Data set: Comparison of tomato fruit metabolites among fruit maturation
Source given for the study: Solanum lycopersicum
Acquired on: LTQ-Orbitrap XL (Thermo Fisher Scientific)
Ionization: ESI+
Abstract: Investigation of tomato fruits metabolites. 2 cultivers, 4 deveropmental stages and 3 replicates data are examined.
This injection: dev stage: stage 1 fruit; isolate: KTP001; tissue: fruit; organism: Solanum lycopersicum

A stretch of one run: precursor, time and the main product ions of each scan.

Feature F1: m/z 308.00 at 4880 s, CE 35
(201.88 : 184)
(209.01 : 63)
(243.95 : 623)
(244.95 : 78)
(265.80 : 501)
(279.89 : 999)
(290.13 : 62)
(307.87 : 839)

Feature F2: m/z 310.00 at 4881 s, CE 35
(201.86 : 64)
(203.97 : 103)
(243.91 : 213)
(246.00 : 366)
(247.08 : 65)
(267.85 : 455)
(281.91 : 999)
(309.83 : 817)

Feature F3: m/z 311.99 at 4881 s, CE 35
(203.84 : 100)
(205.96 : 100)
(245.87 : 324)
(247.05 : 46)
(248.03 : 149)
(269.86 : 338)
(283.94 : 999)
(294.22 : 108)
(311.90 : 871)

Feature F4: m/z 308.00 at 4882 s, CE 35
(201.91 : 157)
(208.05 : 40)
(209.05 : 44)
(243.91 : 584)
(245.06 : 62)
(265.85 : 438)
(279.89 : 999)
(290.02 : 66)
(307.92 : 785)

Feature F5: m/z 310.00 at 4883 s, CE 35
(201.99 : 53)
(203.92 : 112)
(243.91 : 201)
(245.98 : 412)
(246.94 : 50)
(267.88 : 459)
(281.87 : 999)
(309.91 : 794)

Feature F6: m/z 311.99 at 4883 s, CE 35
(203.91 : 105)
(205.85 : 47)
(210.97 : 55)
(241.98 : 46)
(245.96 : 422)
(246.93 : 57)
(248.04 : 185)
(269.89 : 441)
(283.92 : 999)
(293.97 : 127)
(295.06 : 44)
(311.90 : 714)

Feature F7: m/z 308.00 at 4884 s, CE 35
(201.96 : 143)
(208.99 : 52)
(243.93 : 611)
(245.02 : 78)
(265.81 : 454)
(279.95 : 999)
(290.16 : 64)
(307.88 : 811)

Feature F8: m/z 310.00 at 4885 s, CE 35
(201.92 : 52)
(203.84 : 94)
(243.97 : 194)
(245.30 : 44)
(246.00 : 332)
(246.97 : 71)
(267.92 : 446)
(281.93 : 999)
(309.90 : 785)

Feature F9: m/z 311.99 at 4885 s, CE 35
(203.86 : 129)
(205.96 : 68)
(246.03 : 429)
(247.24 : 119)
(248.04 : 178)
(269.83 : 460)
(283.94 : 999)
(294.06 : 110)
(295.04 : 66)
(311.91 : 733)

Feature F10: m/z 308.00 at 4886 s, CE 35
(174.94 : 41)
(201.99 : 146)
(208.01 : 46)
(208.99 : 49)
(243.94 : 537)
(244.97 : 86)
(265.85 : 420)
(279.90 : 999)
(290.13 : 49)
(307.90 : 824)

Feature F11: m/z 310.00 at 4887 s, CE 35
(201.93 : 44)
(203.92 : 103)
(244.01 : 177)
(245.93 : 365)
(246.93 : 41)
(267.83 : 460)
(281.88 : 999)
(309.90 : 794)

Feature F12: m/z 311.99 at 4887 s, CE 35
(203.82 : 99)
(205.72 : 69)
(245.95 : 299)
(246.96 : 61)
(247.96 : 208)
(269.85 : 411)
(283.82 : 999)
(294.13 : 72)
(294.95 : 72)
(311.92 : 722)

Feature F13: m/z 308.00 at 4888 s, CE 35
(201.97 : 171)
(207.93 : 58)
(243.96 : 583)
(244.99 : 79)
(265.86 : 411)
(279.91 : 999)
(290.02 : 74)
(307.89 : 892)

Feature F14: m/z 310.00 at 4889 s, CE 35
(201.97 : 64)
(203.86 : 113)
(243.99 : 194)
(245.97 : 404)
(247.06 : 51)
(267.86 : 436)
(281.91 : 999)
(309.95 : 819)

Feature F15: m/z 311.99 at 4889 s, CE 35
(203.95 : 105)
(205.96 : 87)
(245.93 : 336)
(247.14 : 48)
(248.01 : 234)
(269.86 : 397)
(283.91 : 999)
(294.08 : 80)
(295.17 : 50)
(311.96 : 796)

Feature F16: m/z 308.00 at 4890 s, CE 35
(201.96 : 164)
(207.93 : 55)
(208.98 : 46)
(243.93 : 623)
(245.00 : 95)
(265.84 : 446)
(279.92 : 999)
(289.99 : 74)
(307.92 : 893)

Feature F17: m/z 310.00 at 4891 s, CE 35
(201.96 : 49)
(203.92 : 112)
(207.95 : 50)
(243.93 : 185)
(245.86 : 422)
(247.07 : 52)
(267.81 : 473)
(281.92 : 999)
(292.04 : 43)
(309.91 : 830)

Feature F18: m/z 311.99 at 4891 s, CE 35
(203.87 : 102)
(205.94 : 56)
(209.96 : 62)
(245.98 : 386)
(247.01 : 47)
(247.88 : 195)
(269.80 : 318)
(283.85 : 999)
(294.02 : 118)
(295.03 : 59)
(311.94 : 722)

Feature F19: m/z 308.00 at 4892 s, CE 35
(201.89 : 171)
(208.05 : 43)
(243.97 : 564)
(245.04 : 68)
(265.90 : 410)
(279.92 : 999)
(290.17 : 61)
(307.91 : 827)

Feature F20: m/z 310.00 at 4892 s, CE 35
(201.84 : 43)
(203.90 : 110)
(243.92 : 176)
(245.92 : 363)
(247.04 : 45)
(267.90 : 394)
(281.91 : 999)
(309.92 : 822)

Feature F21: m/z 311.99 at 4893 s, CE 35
(203.90 : 101)
(205.99 : 56)
(209.94 : 45)
(210.97 : 56)
(245.88 : 365)
(247.01 : 98)
(247.94 : 213)
(269.79 : 490)
(283.91 : 999)
(294.00 : 83)
(295.07 : 54)
(311.93 : 778)

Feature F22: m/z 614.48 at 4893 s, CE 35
(415.11 : 999)
(449.18 : 86)
(597.13 : 166)

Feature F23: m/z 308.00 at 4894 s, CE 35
(174.92 : 42)
(201.90 : 172)
(209.10 : 58)
(243.94 : 658)
(245.05 : 71)
(265.85 : 473)
(279.91 : 999)
(290.15 : 48)
(307.93 : 898)

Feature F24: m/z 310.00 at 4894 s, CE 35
(201.86 : 56)
(203.87 : 97)
(243.94 : 201)
(245.30 : 60)
(245.99 : 348)
(247.00 : 60)
(267.86 : 470)
(281.90 : 999)
(309.90 : 834)

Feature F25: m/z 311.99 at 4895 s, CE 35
(203.76 : 97)
(205.86 : 77)
(209.94 : 41)
(245.94 : 422)
(246.90 : 69)
(247.95 : 213)
(269.82 : 441)
(283.90 : 999)
(285.15 : 43)
(294.14 : 121)
(295.10 : 47)
(311.93 : 777)

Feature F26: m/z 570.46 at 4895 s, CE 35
(371.12 : 999)
(541.27 : 45)
(541.95 : 56)
(553.01 : 281)

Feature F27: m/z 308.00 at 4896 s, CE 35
(201.89 : 142)
(209.07 : 64)
(243.90 : 578)
(244.99 : 68)
(265.84 : 440)
(279.88 : 999)
(290.04 : 62)
(307.93 : 891)

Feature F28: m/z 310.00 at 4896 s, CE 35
(201.84 : 43)
(203.86 : 115)
(243.96 : 207)
(245.87 : 406)
(246.94 : 51)
(267.84 : 455)
(281.89 : 999)
(292.12 : 43)
(309.90 : 838)

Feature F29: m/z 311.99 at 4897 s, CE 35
(203.88 : 144)
(205.92 : 56)
(245.92 : 520)
(246.91 : 66)
(247.97 : 196)
(269.87 : 457)
(283.90 : 999)
(294.07 : 151)
(294.96 : 51)
(311.84 : 719)

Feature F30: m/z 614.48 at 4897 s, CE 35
(415.10 : 999)
(449.15 : 60)
(597.25 : 192)
